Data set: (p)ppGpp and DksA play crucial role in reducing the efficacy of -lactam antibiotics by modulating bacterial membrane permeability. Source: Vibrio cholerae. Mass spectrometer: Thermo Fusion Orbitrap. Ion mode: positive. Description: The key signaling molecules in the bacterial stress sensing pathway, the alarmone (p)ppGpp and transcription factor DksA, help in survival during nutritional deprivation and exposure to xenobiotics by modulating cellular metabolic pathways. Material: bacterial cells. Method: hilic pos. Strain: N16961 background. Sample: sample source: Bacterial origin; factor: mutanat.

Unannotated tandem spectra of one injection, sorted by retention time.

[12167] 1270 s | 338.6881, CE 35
67.9393 <8>
71.0944 <8>
80.1079 <9>
112.8963 <100>
114.8935 <81>
116.8913 <8>
140.8380 <8>
176.8760 <13>
202.1842 <8>
232.9059 <10>

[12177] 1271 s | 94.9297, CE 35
53.9978 <100>
56.3873 <64>
58.6562 <70>
64.8000 <67>
71.8730 <75>
74.1828 <64>
77.6040 <82>
79.5118 <74>
82.1363 <69>
85.4476 <77>

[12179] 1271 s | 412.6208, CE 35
112.8962 <100>
114.8936 <55>
176.8759 <23>
192.1291 <11>
318.9141 <10>
377.0612 <11>

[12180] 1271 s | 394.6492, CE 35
50.9071 <9>
88.9303 <8>
112.8963 <100>
114.8934 <23>
127.8481 <8>
279.1661 <8>
371.3755 <8>
377.2653 <22>
378.2655 <10>

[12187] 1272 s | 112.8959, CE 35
55.9630 <37>
82.9636 <47>
104.9957 <44>
112.8962 <100>

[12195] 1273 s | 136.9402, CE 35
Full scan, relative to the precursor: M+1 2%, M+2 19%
56.7722 <100>
71.6608 <98>
99.4857 <94>
114.9125 <93>

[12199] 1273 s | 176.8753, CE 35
149.9754 <40>
149.9960 <48>
150.0026 <53>
176.8761 <100>

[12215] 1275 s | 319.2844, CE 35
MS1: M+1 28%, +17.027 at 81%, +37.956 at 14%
50.9215 <10>
52.9669 <8>
59.0495 <12>
80.9414 <8>
94.9300 <22>
112.8962 <100>
271.7686 <9>
282.0826 <9>

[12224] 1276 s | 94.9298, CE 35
53.9978 <100>
65.8715 <56>
70.0505 <53>
83.3837 <52>

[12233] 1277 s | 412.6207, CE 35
59.9382 <9>
82.9614 <10>
85.0790 <9>
97.0107 <9>
112.8962 <100>
114.8934 <71>
129.0837 <9>
149.9933 <13>
156.1093 <10>
176.8761 <22>
262.7597 <13>
293.3057 <14>

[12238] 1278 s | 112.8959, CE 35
54.9750 <27>
90.0616 <30>
112.8961 <100>

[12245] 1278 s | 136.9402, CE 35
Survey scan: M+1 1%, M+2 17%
56.0768 <93>
66.9706 <100>
87.1019 <92>

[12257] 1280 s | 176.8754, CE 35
79.0211 <33>
102.1283 <31>
116.0669 <34>
131.9289 <30>
132.0696 <32>
176.8759 <100>

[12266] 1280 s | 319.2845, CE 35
50.9344 <10>
59.0494 <16>
94.9299 <25>
112.8962 <100>
138.1607 <9>
285.1889 <10>

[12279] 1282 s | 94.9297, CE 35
50.1772 <100>
52.4538 <97>
52.5064 <89>
53.9977 <84>
72.2066 <87>

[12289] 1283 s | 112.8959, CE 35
59.3902 <30>
64.6320 <25>
67.1749 <31>
93.8384 <31>
97.3982 <32>
112.8961 <100>

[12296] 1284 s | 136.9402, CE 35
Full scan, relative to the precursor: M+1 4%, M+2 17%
81.0703 <100>
108.9100 <68>

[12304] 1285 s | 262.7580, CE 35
59.0494 <14>
76.0128 <5>
81.0015 <5>
96.0495 <5>
112.8963 <100>
114.8936 <50>
132.1367 <5>
138.1651 <4>
171.0521 <5>

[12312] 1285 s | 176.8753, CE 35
50.8716 <52>
51.4434 <51>
52.3313 <50>
57.1760 <58>
58.0817 <61>
68.7704 <49>
80.3190 <50>
119.4458 <52>
176.8759 <100>

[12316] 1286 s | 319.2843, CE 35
55.9574 <10>
59.0494 <24>
68.0452 <10>
94.9301 <20>
103.8974 <12>
112.8963 <100>
116.0048 <13>
118.1184 <11>
119.9283 <11>
120.9761 <12>
123.9880 <9>
226.1418 <13>
238.1414 <13>

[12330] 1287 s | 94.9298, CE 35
53.9977 <100>
54.0341 <97>
60.0387 <76>

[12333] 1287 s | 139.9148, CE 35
66.9591 <55>
69.0339 <100>
99.9132 <54>

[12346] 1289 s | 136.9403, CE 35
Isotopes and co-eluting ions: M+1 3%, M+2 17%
65.8412 <94>
68.4141 <94>
79.1546 <85>
96.4568 <79>
113.0018 <100>

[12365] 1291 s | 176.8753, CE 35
55.3953 <21>
60.1816 <20>
60.6043 <24>
61.6691 <22>
63.0153 <21>
65.3879 <22>
65.4904 <22>
67.7157 <22>
70.0674 <23>
70.1047 <19>
74.1436 <23>
78.6108 <23>
123.8236 <23>
151.2063 <25>
173.5351 <100>
176.8761 <62>

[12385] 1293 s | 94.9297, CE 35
53.0009 <72>
53.9977 <100>
87.0713 <59>

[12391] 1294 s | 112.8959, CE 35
52.0557 <29>
99.1144 <26>
107.9089 <25>
112.8962 <100>

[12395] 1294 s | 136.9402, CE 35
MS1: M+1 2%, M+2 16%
81.0703 <100>

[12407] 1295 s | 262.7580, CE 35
57.0702 <8>
59.0495 <13>
112.8964 <100>
114.8934 <48>

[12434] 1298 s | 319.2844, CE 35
59.0496 <17>
79.0227 <11>
94.9299 <14>
105.9201 <12>
112.8962 <100>
114.8645 <10>
114.8938 <11>
118.0861 <10>

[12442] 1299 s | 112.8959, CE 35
50.7299 <38>
53.8216 <33>
73.1046 <34>
80.3286 <32>
106.4898 <35>
107.5972 <33>
107.7668 <37>
112.8961 <100>

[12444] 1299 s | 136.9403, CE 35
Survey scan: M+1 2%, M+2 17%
61.9631 <84>
75.9865 <74>
80.0540 <93>
81.0702 <100>
95.0856 <90>
117.8942 <77>

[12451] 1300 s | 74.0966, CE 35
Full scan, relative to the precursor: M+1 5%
60.0043 <5>
68.4688 <5>
69.9840 <6>
74.0969 <100>

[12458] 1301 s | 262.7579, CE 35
59.0494 <14>
60.0527 <5>
112.8963 <100>
114.8936 <56>
123.1324 <5>
129.8266 <5>
140.1122 <4>
200.0955 <5>

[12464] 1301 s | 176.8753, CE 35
53.0217 <36>
57.0613 <40>
125.8522 <36>
176.8760 <100>

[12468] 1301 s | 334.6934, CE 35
54.0723 <5>
57.2240 <4>
57.5247 <5>
107.2013 <5>
112.8963 <100>
173.5350 <12>

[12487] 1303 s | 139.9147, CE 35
62.0830 <97>
74.0928 <100>
96.0765 <85>
104.9104 <94>

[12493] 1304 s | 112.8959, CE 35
55.2932 <21>
62.8829 <24>
63.1441 <20>
88.7377 <24>
95.1851 <20>
112.8961 <100>

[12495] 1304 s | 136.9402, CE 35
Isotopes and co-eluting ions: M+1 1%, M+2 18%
73.7243 <75>
81.0703 <100>
91.6870 <66>

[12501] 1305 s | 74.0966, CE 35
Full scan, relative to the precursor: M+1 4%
68.7023 <6>
74.0969 <100>

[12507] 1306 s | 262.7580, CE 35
59.0495 <7>
112.8963 <100>
114.8936 <49>
256.0893 <5>

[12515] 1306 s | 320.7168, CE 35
55.0664 <7>
61.0183 <8>
94.9297 <10>
99.0877 <6>
107.0917 <8>
112.8963 <100>
114.8936 <39>
235.0137 <8>

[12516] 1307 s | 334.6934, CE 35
54.0527 <4>
112.8963 <100>
121.0790 <5>
159.0459 <5>
188.2289 <5>
236.2898 <5>

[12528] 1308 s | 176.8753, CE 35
50.9129 <81>
54.0364 <85>
63.9859 <86>
143.1848 <87>
176.8761 <100>

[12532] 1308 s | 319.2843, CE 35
52.9990 <11>
56.8966 <10>
58.9153 <11>
59.0495 <13>
87.9690 <11>
103.0754 <11>
112.8963 <100>
129.0410 <11>
152.1952 <11>
161.9753 <11>
164.0591 <13>
175.2005 <10>
219.1688 <13>
224.2112 <11>
290.9196 <11>
316.9961 <13>

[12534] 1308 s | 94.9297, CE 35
53.9977 <100>
54.6356 <65>
76.6152 <81>
78.1861 <70>

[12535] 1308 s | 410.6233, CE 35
52.9581 <7>
64.9140 <7>
112.8963 <100>
114.8936 <35>
176.8758 <7>

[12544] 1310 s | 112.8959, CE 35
50.8131 <31>
59.7277 <30>
59.7343 <28>
62.3600 <24>
62.7416 <27>
81.1769 <27>
112.8961 <100>

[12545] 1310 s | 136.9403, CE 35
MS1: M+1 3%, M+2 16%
53.0275 <42>
55.0854 <51>
58.0558 <46>
67.0029 <45>
81.0703 <100>
82.9774 <44>

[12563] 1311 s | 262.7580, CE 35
52.0088 <5>
59.0495 <13>
110.0611 <5>
112.8963 <100>
114.8937 <62>
173.8295 <5>
259.0269 <5>

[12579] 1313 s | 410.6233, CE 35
106.9163 <5>
112.8962 <100>
114.8935 <29>
142.0606 <6>
190.0664 <5>
201.7961 <6>
262.7589 <8>
285.9745 <5>
306.2029 <6>
332.0425 <6>
381.7180 <6>

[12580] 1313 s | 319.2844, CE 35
53.9434 <10>
57.9649 <13>
60.0437 <12>
71.9044 <10>
93.9940 <12>
98.0342 <10>
103.0757 <12>
112.8963 <100>
